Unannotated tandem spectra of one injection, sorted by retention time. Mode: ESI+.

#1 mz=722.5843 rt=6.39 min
(110.104 129)
(131.062 129)
(155.064 118)
(161.100 160)
(188.111 118)
(190.137 118)
(205.172 124)
(214.159 139)
(221.136 149)
(222.140 129)
(247.211 118)
(291.204 129)
(299.242 149)
(342.201 124)
(365.137 793)
(366.140 206)
(379.153 999)
(454.326 129)
(653.613 124)
(705.473 325)
(706.477 144)
(720.285 185)

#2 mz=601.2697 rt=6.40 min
(133.087 123)
(138.091 72)
(141.110 75)
(163.075 111)
(193.092 72)
(194.088 72)
(233.080 81)
(237.164 75)
(261.110 207)
(288.135 87)
(298.191 75)
(298.737 78)
(365.136 999)
(366.141 102)
(421.118 111)
(583.444 96)
(584.448 108)
(593.933 105)
(594.407 132)
(594.922 156)
(595.471 75)
(596.392 102)

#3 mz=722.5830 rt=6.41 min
(123.042 137)
(135.078 154)
(160.994 200)
(173.159 137)
(227.125 160)
(278.913 143)
(318.262 137)
(336.253 137)
(365.135 514)
(379.153 999)
(379.217 137)
(380.153 325)
(381.111 194)
(382.123 137)
(406.013 154)
(513.090 143)
(626.388 154)
(629.138 171)
(661.456 200)
(692.938 148)
(705.473 571)
(706.477 268)

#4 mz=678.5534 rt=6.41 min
(133.082 37)
(164.074 33)
(247.202 37)
(291.231 47)
(292.247 40)
(337.104 560)
(338.109 109)
(339.106 56)
(365.136 999)
(366.141 308)
(367.142 38)
(379.155 37)
(536.295 37)
(597.320 46)
(648.403 39)
(661.454 145)
(662.451 81)

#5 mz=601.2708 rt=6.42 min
(105.031 97)
(133.086 197)
(149.054 105)
(166.089 197)
(188.102 109)
(193.120 105)
(259.129 117)
(261.109 451)
(273.155 97)
(309.100 113)
(309.195 97)
(337.099 149)
(340.717 101)
(365.135 999)
(366.138 262)
(367.138 113)
(427.252 97)
(472.165 101)
(489.279 101)
(555.246 97)
(585.913 181)
(593.920 157)

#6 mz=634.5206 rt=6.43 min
(91.053 116)
(102.069 129)
(133.088 142)
(177.113 201)
(193.124 120)
(232.126 129)
(247.205 142)
(254.157 129)
(258.131 107)
(273.234 124)
(274.178 146)
(335.262 120)
(337.101 197)
(353.230 142)
(365.153 116)
(423.320 146)
(431.223 111)
(444.296 120)
(461.355 111)
(491.282 150)
(617.428 999)
(618.425 532)

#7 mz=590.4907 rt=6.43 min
(107.087 85)
(123.117 88)
(132.095 85)
(133.089 113)
(144.075 92)
(154.085 106)
(164.087 92)
(177.117 184)
(178.113 88)
(199.127 102)
(221.143 85)
(247.202 261)
(279.165 85)
(291.229 166)
(309.186 148)
(379.153 131)
(382.729 85)
(447.259 134)
(451.521 92)
(573.397 999)
(574.407 261)
(575.407 92)

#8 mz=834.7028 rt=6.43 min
(115.056 377)
(133.086 999)
(140.146 360)
(151.081 377)
(151.101 344)
(169.101 426)
(186.095 442)
(188.910 360)
(191.067 393)
(207.119 377)
(261.126 360)
(358.252 360)
(365.140 410)
(441.723 426)
(483.342 377)
(517.766 393)
(596.587 442)
(693.311 393)
(760.923 426)
(772.451 360)
(817.594 704)
(832.602 802)

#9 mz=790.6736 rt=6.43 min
(133.082 377)
(160.175 393)
(199.103 426)
(221.019 344)
(251.167 377)
(279.092 410)
(302.017 377)
(364.195 459)
(417.316 393)
(418.242 360)
(480.318 377)
(481.225 360)
(507.570 475)
(581.791 360)
(611.800 410)
(681.426 377)
(701.955 393)
(741.633 360)
(751.416 393)
(774.566 426)
(779.912 377)
(788.569 999)

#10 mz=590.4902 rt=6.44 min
(119.088 93)
(121.064 224)
(133.083 243)
(177.115 187)
(183.105 78)
(221.139 181)
(247.205 109)
(275.164 78)
(291.230 181)
(323.180 81)
(336.278 81)
(337.111 87)
(353.211 78)
(366.129 87)
(406.871 93)
(447.263 165)
(448.279 90)
(559.113 96)
(573.400 999)
(574.403 370)
(575.413 177)
(588.401 100)

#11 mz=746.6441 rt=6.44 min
(111.114 132)
(133.084 221)
(177.113 126)
(319.196 132)
(353.207 195)
(365.966 132)
(385.702 126)
(397.253 168)
(415.227 126)
(493.241 137)
(496.766 132)
(502.303 132)
(507.292 147)
(547.334 221)
(575.784 126)
(646.279 147)
(727.516 247)
(729.533 957)
(730.544 258)
(731.550 126)
(743.403 174)
(744.546 999)

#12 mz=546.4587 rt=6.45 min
(91.057 58)
(104.061 55)
(121.065 69)
(131.071 60)
(133.085 99)
(177.111 78)
(211.132 104)
(271.158 92)
(284.140 58)
(291.229 129)
(292.243 85)
(315.176 58)
(335.256 115)
(337.103 182)
(338.113 71)
(403.230 288)
(423.312 90)
(515.335 60)
(516.321 99)
(529.372 999)
(530.375 191)
(531.372 67)

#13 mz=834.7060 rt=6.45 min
(133.084 202)
(141.091 273)
(155.081 192)
(175.139 192)
(191.139 212)
(245.148 192)
(265.077 202)
(271.269 192)
(290.167 222)
(303.218 222)
(315.289 273)
(365.138 202)
(642.267 242)
(653.974 252)
(713.905 242)
(747.492 232)
(809.753 202)
(812.165 222)
(817.594 202)
(831.842 202)
(832.461 212)
(832.600 999)

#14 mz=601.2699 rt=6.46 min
(133.086 211)
(163.075 133)
(177.112 207)
(188.101 189)
(221.139 202)
(232.128 202)
(254.143 129)
(261.110 357)
(265.163 164)
(320.756 185)
(342.765 202)
(365.138 999)
(366.142 284)
(502.813 267)
(505.288 189)
(516.098 155)
(593.912 250)
(594.412 237)
(596.393 215)
(597.898 194)
(598.394 319)
(599.338 164)

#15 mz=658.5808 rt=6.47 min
(133.081 197)
(155.091 155)
(167.103 185)
(184.088 179)
(221.138 239)
(243.135 150)
(252.173 150)
(265.158 197)
(271.043 155)
(271.263 150)
(289.154 155)
(315.837 150)
(365.137 407)
(366.135 161)
(459.286 233)
(505.918 155)
(597.461 275)
(620.654 150)
(639.468 215)
(641.480 999)
(642.492 275)
(656.495 556)

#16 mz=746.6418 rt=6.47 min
(117.091 402)
(153.092 253)
(161.117 276)
(248.202 276)
(293.026 276)
(315.283 241)
(331.196 241)
(365.128 264)
(371.245 287)
(388.193 368)
(408.923 276)
(419.227 276)
(442.279 287)
(493.059 253)
(518.744 253)
(548.753 264)
(603.205 333)
(670.731 253)
(729.536 999)
(730.535 540)
(731.547 253)
(744.546 953)

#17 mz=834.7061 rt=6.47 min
(98.978 223)
(133.086 320)
(149.055 252)
(174.164 204)
(284.288 213)
(291.218 223)
(305.121 243)
(357.052 223)
(406.121 213)
(407.180 223)
(423.324 223)
(516.310 233)
(666.264 291)
(668.344 213)
(673.463 233)
(692.264 243)
(701.812 233)
(817.573 611)
(818.603 252)
(820.618 252)
(832.601 999)
(832.662 223)

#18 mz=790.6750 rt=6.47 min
(167.090 230)
(175.086 230)
(185.118 203)
(194.022 247)
(269.168 221)
(277.219 195)
(284.975 203)
(374.916 195)
(383.238 203)
(448.308 195)
(453.251 203)
(552.144 203)
(572.359 195)
(584.283 283)
(611.820 195)
(692.144 212)
(701.357 203)
(731.526 195)
(773.560 734)
(774.558 283)
(776.496 256)
(788.575 999)

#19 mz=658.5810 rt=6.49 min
(133.087 221)
(163.075 140)
(221.140 356)
(227.134 140)
(245.076 157)
(272.269 140)
(308.150 151)
(315.283 356)
(365.137 216)
(366.138 313)
(375.189 157)
(431.685 140)
(447.368 140)
(453.305 146)
(460.287 200)
(604.397 200)
(638.432 205)
(639.470 232)
(640.479 173)
(641.483 767)
(642.487 216)
(656.491 999)

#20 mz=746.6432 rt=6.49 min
(133.087 979)
(181.101 240)
(182.122 250)
(221.147 240)
(243.162 210)
(315.285 240)
(335.169 240)
(341.191 230)
(345.191 220)
(347.244 210)
(359.182 220)
(365.130 210)
(397.299 250)
(440.750 250)
(441.269 429)
(685.361 220)
(694.453 280)
(703.451 270)
(725.414 260)
(729.548 769)
(730.539 509)
(744.553 999)

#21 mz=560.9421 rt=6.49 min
(133.085 121)
(177.113 167)
(196.078 99)
(232.123 164)
(240.988 92)
(243.149 167)
(260.157 96)
(265.161 96)
(312.743 96)
(331.200 89)
(388.327 89)
(472.293 203)
(531.341 153)
(549.889 419)
(550.392 238)
(550.887 107)
(551.892 96)
(558.402 999)
(558.833 146)
(558.906 782)
(559.334 203)
(559.400 523)

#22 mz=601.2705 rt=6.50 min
(105.033 449)
(107.087 224)
(133.085 679)
(149.060 376)
(163.074 253)
(193.084 354)
(221.135 224)
(233.079 354)
(261.108 320)
(315.286 253)
(339.723 241)
(342.107 202)
(343.101 219)
(365.135 769)
(415.249 258)
(479.165 219)
(494.802 224)
(505.277 208)
(584.438 208)
(593.912 999)
(594.407 348)
(596.387 213)

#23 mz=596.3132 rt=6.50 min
(105.033 459)
(127.111 96)
(133.084 77)
(139.053 56)
(149.059 526)
(150.065 115)
(163.075 999)
(164.078 213)
(182.194 50)
(193.087 419)
(221.115 138)
(222.120 50)
(243.156 52)
(272.266 61)
(289.044 60)
(341.102 313)
(342.107 104)
(369.130 223)
(370.143 85)
(387.054 56)
(399.142 173)
(593.359 100)

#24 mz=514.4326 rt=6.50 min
(102.070 175)
(117.097 94)
(133.085 334)
(177.112 162)
(276.726 90)
(309.192 100)
(310.125 109)
(414.756 206)
(415.264 106)
(415.761 94)
(417.243 134)
(505.864 999)
(506.366 587)
(506.679 147)
(506.878 231)
(508.341 431)
(508.842 259)
(509.344 178)
(511.351 100)
(512.329 225)
(512.418 115)
(512.819 334)

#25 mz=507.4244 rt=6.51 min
(124.081 159)
(133.084 471)
(221.135 216)
(243.151 273)
(283.216 182)
(327.197 165)
(357.770 176)
(399.310 216)
(406.248 426)
(407.328 324)
(415.270 352)
(415.763 233)
(429.318 556)
(430.321 324)
(481.262 165)
(483.950 176)
(484.304 165)
(498.854 999)
(499.359 659)
(501.337 346)
(505.315 301)
(505.864 710)

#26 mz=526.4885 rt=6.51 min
(113.134 115)
(133.086 196)
(160.047 77)
(168.107 72)
(177.113 211)
(199.129 86)
(221.139 223)
(232.135 153)
(245.136 72)
(283.169 72)
(315.293 144)
(327.201 283)
(337.104 84)
(422.347 86)
(462.769 74)
(494.309 144)
(507.388 177)
(508.395 89)
(509.402 999)
(510.406 263)
(524.415 328)
(524.815 77)

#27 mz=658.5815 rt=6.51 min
(117.089 195)
(133.085 465)
(135.082 177)
(177.116 153)
(267.175 130)
(271.260 158)
(295.833 130)
(298.727 135)
(309.190 223)
(315.294 214)
(353.217 191)
(354.221 149)
(359.324 144)
(459.272 167)
(460.284 144)
(571.322 181)
(641.486 999)
(642.484 534)
(642.543 228)
(644.465 139)
(656.499 854)
(656.928 251)

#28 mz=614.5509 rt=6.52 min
(117.089 71)
(133.085 146)
(177.112 219)
(221.133 112)
(265.163 126)
(271.267 102)
(315.293 80)
(316.293 97)
(337.106 109)
(338.110 80)
(371.228 80)
(415.254 260)
(516.316 129)
(524.812 100)
(525.348 92)
(595.438 197)
(596.443 136)
(597.458 999)
(598.459 450)
(599.467 75)
(600.472 114)
(612.467 287)

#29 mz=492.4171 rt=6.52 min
(102.066 60)
(133.084 236)
(221.140 137)
(277.089 81)
(287.180 113)
(342.760 64)
(384.232 89)
(392.752 165)
(395.225 139)
(395.734 79)
(430.756 62)
(435.236 70)
(483.848 999)
(484.352 455)
(484.848 151)
(485.349 81)
(486.333 336)
(486.827 197)
(487.331 93)
(490.011 83)
(490.308 177)
(490.817 201)

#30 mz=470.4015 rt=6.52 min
(102.069 74)
(133.087 109)
(177.110 56)
(221.132 109)
(265.169 65)
(315.299 53)
(362.223 107)
(362.730 61)
(370.734 144)
(371.239 92)
(373.215 102)
(385.226 50)
(453.317 56)
(461.836 999)
(462.333 573)
(462.839 145)
(464.312 391)
(464.811 283)
(465.326 93)
(468.296 223)
(468.387 53)
(468.793 98)

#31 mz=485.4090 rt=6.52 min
(117.091 147)
(133.087 175)
(134.086 198)
(243.152 216)
(254.145 207)
(265.166 170)
(315.288 170)
(339.723 202)
(384.228 166)
(392.748 423)
(465.382 576)
(466.383 414)
(475.333 442)
(476.844 999)
(477.341 479)
(477.852 189)
(479.324 262)
(482.405 764)
(483.279 281)
(483.322 179)
(483.411 723)
(483.851 663)

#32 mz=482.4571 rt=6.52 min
(133.087 584)
(177.112 243)
(213.221 122)
(221.139 249)
(239.146 95)
(243.146 86)
(254.131 89)
(265.160 116)
(283.175 575)
(284.184 98)
(384.228 193)
(384.746 116)
(392.747 113)
(407.328 86)
(450.285 86)
(463.363 317)
(465.379 999)
(466.383 465)
(472.796 86)
(477.344 107)
(477.902 101)
(480.390 157)

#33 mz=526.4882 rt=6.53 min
(133.086 330)
(141.166 130)
(144.073 93)
(177.115 143)
(181.197 97)
(195.100 93)
(199.123 287)
(221.136 256)
(227.131 90)
(271.259 150)
(315.285 120)
(316.294 103)
(327.198 310)
(328.202 203)
(403.221 117)
(437.278 123)
(507.383 250)
(508.383 113)
(509.402 999)
(510.405 256)
(511.407 110)
(524.414 306)

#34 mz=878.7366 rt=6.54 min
(117.069 134)
(127.147 134)
(133.085 228)
(141.117 140)
(171.118 181)
(177.112 199)
(221.136 152)
(227.086 146)
(227.125 140)
(271.249 140)
(283.176 286)
(362.217 134)
(432.205 164)
(480.270 140)
(524.109 158)
(657.211 140)
(747.268 146)
(833.321 152)
(848.843 140)
(861.612 999)
(862.611 567)
(863.610 251)

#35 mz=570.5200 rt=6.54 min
(133.087 181)
(177.110 236)
(183.210 74)
(221.138 244)
(233.069 80)
(243.155 82)
(261.108 84)
(265.165 146)
(271.266 127)
(309.192 103)
(315.294 78)
(353.218 92)
(365.129 80)
(371.228 275)
(372.231 94)
(373.227 76)
(472.290 80)
(551.406 148)
(553.430 999)
(554.429 260)
(555.438 105)
(568.445 187)

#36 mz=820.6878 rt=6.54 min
(133.088 607)
(134.093 299)
(161.117 432)
(175.094 237)
(177.111 340)
(263.152 299)
(265.162 649)
(271.264 329)
(302.268 237)
(315.289 576)
(359.327 309)
(518.843 268)
(552.326 257)
(635.363 422)
(648.418 247)
(687.788 299)
(733.770 247)
(803.578 999)
(804.581 875)
(805.579 576)
(817.582 432)
(818.589 401)

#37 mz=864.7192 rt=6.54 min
(129.068 272)
(133.084 670)
(142.099 272)
(177.111 329)
(213.162 272)
(265.160 272)
(315.285 307)
(321.651 250)
(345.172 284)
(445.227 272)
(493.015 295)
(508.712 295)
(526.785 272)
(605.776 261)
(607.867 329)
(705.398 272)
(719.397 307)
(782.039 284)
(847.602 999)
(848.594 466)
(861.617 863)
(862.619 636)

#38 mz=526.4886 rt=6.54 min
(113.130 93)
(133.085 321)
(155.103 102)
(177.114 236)
(183.207 85)
(221.138 265)
(223.169 62)
(227.119 99)
(243.154 99)
(265.166 108)
(271.258 81)
(327.202 539)
(328.204 213)
(419.223 70)
(421.347 64)
(494.803 64)
(507.384 178)
(508.384 70)
(509.404 999)
(510.410 394)
(524.414 87)
(526.492 77)

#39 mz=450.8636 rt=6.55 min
(113.131 160)
(133.085 316)
(177.112 140)
(183.211 160)
(215.059 152)
(221.145 168)
(340.204 160)
(349.222 176)
(351.195 301)
(371.235 211)
(419.224 137)
(431.812 148)
(437.241 148)
(439.821 383)
(440.326 707)
(440.828 156)
(442.303 999)
(442.804 465)
(443.306 258)
(448.341 363)
(448.835 500)
(449.340 140)

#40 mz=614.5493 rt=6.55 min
(123.115 95)
(133.086 164)
(177.112 297)
(218.105 109)
(221.137 222)
(265.160 119)
(270.870 102)
(271.260 314)
(272.264 99)
(309.186 181)
(315.290 160)
(337.101 147)
(359.309 123)
(415.250 358)
(491.400 109)
(516.835 106)
(582.869 116)
(595.443 123)
(597.458 999)
(598.464 368)
(599.464 174)
(612.460 378)

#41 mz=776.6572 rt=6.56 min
(117.092 132)
(133.084 333)
(161.121 165)
(177.113 355)
(221.136 190)
(257.245 183)
(265.165 271)
(271.266 212)
(301.276 209)
(309.195 132)
(315.289 106)
(316.295 135)
(327.200 157)
(337.685 121)
(353.217 212)
(397.234 143)
(592.368 128)
(759.545 999)
(760.549 619)
(761.562 216)
(773.559 513)
(774.564 417)

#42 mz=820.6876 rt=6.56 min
(109.061 369)
(133.085 830)
(177.113 584)
(183.100 384)
(204.154 384)
(241.139 354)
(257.248 507)
(265.170 400)
(355.241 369)
(362.842 369)
(381.198 384)
(442.283 369)
(450.284 369)
(644.303 507)
(751.508 446)
(803.566 722)
(804.576 769)
(807.435 384)
(817.485 522)
(817.601 861)
(818.520 446)
(818.593 999)

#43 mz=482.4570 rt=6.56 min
(113.133 55)
(127.149 57)
(133.086 345)
(141.114 109)
(177.113 212)
(195.121 82)
(199.130 74)
(210.117 78)
(221.137 74)
(239.145 78)
(265.164 132)
(271.263 111)
(283.174 581)
(284.181 126)
(315.291 149)
(450.788 65)
(461.281 84)
(463.362 124)
(464.370 80)
(465.376 999)
(466.382 311)
(480.383 78)

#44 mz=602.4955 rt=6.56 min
(102.066 133)
(124.081 137)
(133.086 495)
(144.075 234)
(177.112 335)
(185.096 133)
(233.078 151)
(261.113 229)
(365.133 999)
(366.134 147)
(384.259 133)
(399.235 124)
(421.252 156)
(425.728 124)
(569.356 151)
(593.915 435)
(594.416 403)
(594.917 192)
(596.888 160)
(597.390 188)
(599.486 133)
(600.469 215)

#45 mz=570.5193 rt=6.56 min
(113.139 78)
(133.086 312)
(161.114 78)
(177.111 166)
(199.123 96)
(221.134 180)
(227.236 80)
(232.123 82)
(265.163 76)
(309.191 101)
(315.289 86)
(327.210 82)
(353.209 68)
(371.226 355)
(372.227 62)
(466.377 64)
(472.279 86)
(551.427 82)
(553.430 999)
(554.434 328)
(555.441 68)
(568.441 98)

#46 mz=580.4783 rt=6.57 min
(102.067 230)
(133.085 408)
(134.093 261)
(144.082 178)
(146.091 162)
(177.110 267)
(233.072 220)
(265.156 183)
(391.196 183)
(459.194 173)
(480.797 225)
(481.294 225)
(538.333 209)
(571.904 999)
(572.402 256)
(572.899 340)
(573.414 173)
(574.377 335)
(574.893 235)
(575.362 209)
(577.417 340)
(578.420 277)

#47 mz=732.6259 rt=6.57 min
(117.091 113)
(133.086 345)
(175.096 158)
(177.112 294)
(178.115 119)
(183.209 115)
(219.118 94)
(221.137 294)
(222.143 130)
(265.164 224)
(271.261 104)
(301.272 145)
(309.191 243)
(311.203 94)
(353.220 141)
(441.262 115)
(547.326 268)
(715.521 999)
(716.525 313)
(717.532 104)
(729.535 490)
(730.536 311)

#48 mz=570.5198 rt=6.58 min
(111.118 46)
(133.087 229)
(166.088 60)
(177.111 129)
(183.207 86)
(199.125 51)
(221.136 161)
(222.146 49)
(265.163 96)
(271.267 69)
(272.263 63)
(315.289 61)
(316.289 49)
(337.109 50)
(371.225 179)
(481.301 51)
(539.338 47)
(553.430 999)
(553.533 49)
(554.434 332)
(555.440 66)
(568.443 83)

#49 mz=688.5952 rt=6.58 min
(117.091 84)
(133.085 518)
(166.089 93)
(175.098 124)
(177.114 444)
(221.138 174)
(257.247 192)
(265.162 251)
(271.259 137)
(301.275 130)
(309.187 106)
(337.099 99)
(353.209 251)
(459.278 90)
(503.305 226)
(504.321 90)
(671.495 999)
(672.494 695)
(673.502 155)
(685.508 379)
(686.397 146)
(686.515 211)

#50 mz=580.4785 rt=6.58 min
(117.089 219)
(124.082 269)
(131.069 194)
(133.086 562)
(177.114 194)
(221.137 237)
(239.143 169)
(243.147 162)
(268.163 262)
(315.291 181)
(333.184 344)
(460.202 212)
(570.187 175)
(571.904 999)
(572.403 893)
(572.899 169)
(574.377 356)
(574.758 169)
(574.886 300)
(576.430 169)
(577.417 568)
(578.421 200)

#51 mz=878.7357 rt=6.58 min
(117.067 252)
(133.085 406)
(141.164 242)
(145.067 264)
(175.095 264)
(207.054 318)
(233.066 252)
(259.106 285)
(271.263 264)
(271.289 340)
(311.103 252)
(315.286 252)
(362.070 252)
(366.209 252)
(530.382 264)
(667.835 307)
(714.962 285)
(746.345 252)
(795.536 450)
(861.622 999)
(862.625 747)
(863.612 329)

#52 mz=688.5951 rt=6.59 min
(89.059 154)
(133.085 332)
(134.089 135)
(177.113 363)
(221.136 417)
(257.246 247)
(265.165 189)
(271.271 166)
(301.280 139)
(309.192 147)
(327.208 127)
(329.201 131)
(345.294 120)
(441.265 174)
(485.298 123)
(503.307 343)
(637.564 120)
(671.495 999)
(672.497 517)
(673.495 174)
(685.515 367)
(686.504 251)

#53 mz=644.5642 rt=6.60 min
(117.089 140)
(133.086 202)
(177.113 230)
(219.126 97)
(221.139 195)
(227.233 80)
(257.247 349)
(258.253 73)
(266.170 97)
(301.275 161)
(302.274 67)
(309.187 73)
(353.213 76)
(441.272 69)
(459.279 128)
(546.841 71)
(627.468 999)
(628.473 441)
(629.474 115)
(638.447 71)
(641.483 213)
(642.489 223)

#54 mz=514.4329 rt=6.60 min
(102.066 115)
(124.081 111)
(133.086 287)
(177.110 77)
(221.137 86)
(271.189 165)
(271.261 88)
(317.708 71)
(377.214 73)
(414.757 291)
(415.265 96)
(417.736 100)
(418.242 86)
(486.328 92)
(497.351 111)
(505.864 999)
(506.363 593)
(506.863 278)
(508.339 630)
(508.843 318)
(509.347 77)
(512.404 86)

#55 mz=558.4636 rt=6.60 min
(117.091 88)
(133.087 221)
(163.074 143)
(177.113 126)
(195.117 88)
(219.104 91)
(254.144 107)
(279.707 88)
(289.170 130)
(450.277 126)
(459.286 136)
(459.784 126)
(481.255 110)
(516.315 153)
(539.417 198)
(540.439 101)
(549.891 685)
(550.392 380)
(550.889 201)
(552.371 448)
(555.432 97)
(556.442 999)

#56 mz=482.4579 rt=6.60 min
(127.147 47)
(133.086 178)
(155.100 51)
(177.112 182)
(178.113 51)
(183.213 90)
(195.124 69)
(199.123 53)
(221.136 200)
(239.147 46)
(271.262 103)
(283.176 269)
(284.177 67)
(315.289 87)
(384.234 126)
(384.729 47)
(393.243 48)
(450.287 60)
(464.370 57)
(465.378 999)
(466.380 401)
(467.384 86)

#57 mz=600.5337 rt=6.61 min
(117.050 36)
(133.039 225)
(134.043 38)
(173.095 40)
(177.050 255)
(213.146 35)
(221.059 150)
(257.156 207)
(265.071 93)
(301.167 78)
(309.080 42)
(315.176 38)
(316.182 41)
(353.088 54)
(365.006 130)
(415.109 139)
(416.107 85)
(583.234 999)
(584.236 362)
(585.237 62)
(597.244 120)
(598.244 108)

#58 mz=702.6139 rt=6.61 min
(133.039 254)
(173.091 76)
(177.049 313)
(183.146 152)
(221.057 111)
(271.165 80)
(295.110 59)
(309.083 61)
(310.079 74)
(315.176 156)
(343.035 68)
(356.148 70)
(365.005 285)
(441.056 59)
(503.122 207)
(504.131 111)
(509.222 74)
(605.221 63)
(642.242 66)
(685.266 999)
(686.271 350)
(687.274 131)

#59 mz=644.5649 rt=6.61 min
(105.028 221)
(113.092 275)
(117.054 336)
(127.106 435)
(133.039 557)
(177.050 572)
(183.148 267)
(221.066 435)
(257.149 305)
(265.070 381)
(315.178 420)
(459.118 397)
(460.126 252)
(505.676 282)
(546.640 229)
(627.247 999)
(628.245 648)
(629.243 259)
(637.713 328)
(638.209 412)
(641.260 579)
(642.259 648)

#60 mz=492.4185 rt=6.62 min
(124.037 48)
(133.038 164)
(177.050 66)
(221.060 86)
(254.051 47)
(265.067 44)
(289.062 42)
(309.075 42)
(315.170 86)
(345.117 43)
(364.652 48)
(384.100 47)
(395.082 124)
(475.165 51)
(483.677 999)
(484.179 477)
(484.677 147)
(485.180 94)
(486.157 333)
(486.657 167)
(487.659 42)
(489.192 44)

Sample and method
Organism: Homo sapiens
Instrument: maXis
Preparation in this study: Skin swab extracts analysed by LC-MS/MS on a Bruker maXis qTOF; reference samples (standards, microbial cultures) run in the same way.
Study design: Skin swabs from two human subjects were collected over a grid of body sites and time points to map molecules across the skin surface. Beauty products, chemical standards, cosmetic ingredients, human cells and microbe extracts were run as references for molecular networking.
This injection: material: skin swab
Project: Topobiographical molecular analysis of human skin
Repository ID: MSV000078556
